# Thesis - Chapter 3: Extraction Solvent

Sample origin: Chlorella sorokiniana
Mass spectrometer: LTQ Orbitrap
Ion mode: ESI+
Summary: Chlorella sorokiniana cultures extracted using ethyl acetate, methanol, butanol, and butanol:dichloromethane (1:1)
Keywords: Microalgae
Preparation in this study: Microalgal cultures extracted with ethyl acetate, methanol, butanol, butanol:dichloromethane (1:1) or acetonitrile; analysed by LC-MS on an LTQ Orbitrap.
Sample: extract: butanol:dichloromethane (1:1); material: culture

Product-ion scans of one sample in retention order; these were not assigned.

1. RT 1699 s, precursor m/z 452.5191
201.7669:8.1
205.0088:6.2
205.0754:7.0
205.0938:31.2
205.1134:5.8
205.1788:6.0
272.3249:5.7
284.0689:14.9
402.9384:5.6
452.5185:100.0

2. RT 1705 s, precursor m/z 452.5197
201.7689:4.2
205.0853:5.2
205.0950:16.8
205.1114:4.1
249.9055:3.5
284.0691:11.5
284.2502:3.1
294.3369:3.2
389.4579:3.7
452.5190:100.0

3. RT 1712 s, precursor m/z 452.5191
201.7684:20.1
205.0028:26.9
205.0722:23.4
205.0888:100.0
205.1059:25.4
205.1742:17.6
284.0694:52.7
329.6992:24.6
425.7720:17.8
448.7589:25.0

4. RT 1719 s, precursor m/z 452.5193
201.7684:22.2
205.0854:44.2
205.0946:100.0
205.1794:19.8
279.1577:22.4
284.0698:63.4
329.6980:18.7
418.5011:22.3
448.7584:23.5
452.5193:41.6

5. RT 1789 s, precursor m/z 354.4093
205.0088:6.0
205.0840:9.5
205.0932:27.3
205.1084:5.1
205.1787:7.1
249.8863:4.8
284.0686:15.2
327.7542:4.6
329.7674:6.0
354.4089:100.0

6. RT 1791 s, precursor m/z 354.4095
116.1233:3.2
179.9107:3.5
201.7744:5.2
205.0912:3.8
205.0995:23.1
284.0692:11.0
315.2205:3.0
324.1571:3.0
341.2997:3.3
354.4091:100.0

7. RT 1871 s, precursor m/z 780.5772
205.1040:65.8
284.0697:36.2
478.3532:70.6
479.3561:91.7
496.3633:55.5
497.3663:62.9
502.3528:53.0
503.3560:85.9
520.3632:56.8
521.3666:100.0

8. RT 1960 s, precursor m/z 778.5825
201.7937:10.9
205.1088:34.0
205.1938:8.0
284.0700:16.9
373.2923:6.8
379.0473:7.0
472.4479:9.7
646.3566:10.4
722.5224:10.9
778.5817:100.0

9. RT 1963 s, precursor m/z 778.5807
201.7963:11.0
205.0260:7.8
205.1117:38.6
205.1973:8.2
284.0700:16.7
329.7750:7.0
646.3612:9.5
666.8871:6.8
722.5177:10.1
778.5818:100.0

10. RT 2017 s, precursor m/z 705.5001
201.7965:6.6
205.1025:7.9
205.1120:16.7
205.1255:4.9
284.0693:11.1
327.0778:19.9
453.2189:42.5
537.5732:4.0
579.3594:100.0
646.3697:6.3

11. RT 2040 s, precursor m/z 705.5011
205.0992:3.5
205.1072:5.7
205.1167:18.9
284.0692:12.8
327.0781:16.3
453.2185:48.6
548.7628:3.6
579.3593:100.0
617.0861:3.4
646.3489:6.6

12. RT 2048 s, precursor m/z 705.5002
205.1064:5.4
205.1162:17.9
284.0698:7.4
327.0784:19.8
329.7484:3.4
373.3299:3.3
448.8272:3.2
453.2191:46.8
579.3598:100.0
646.3046:4.7
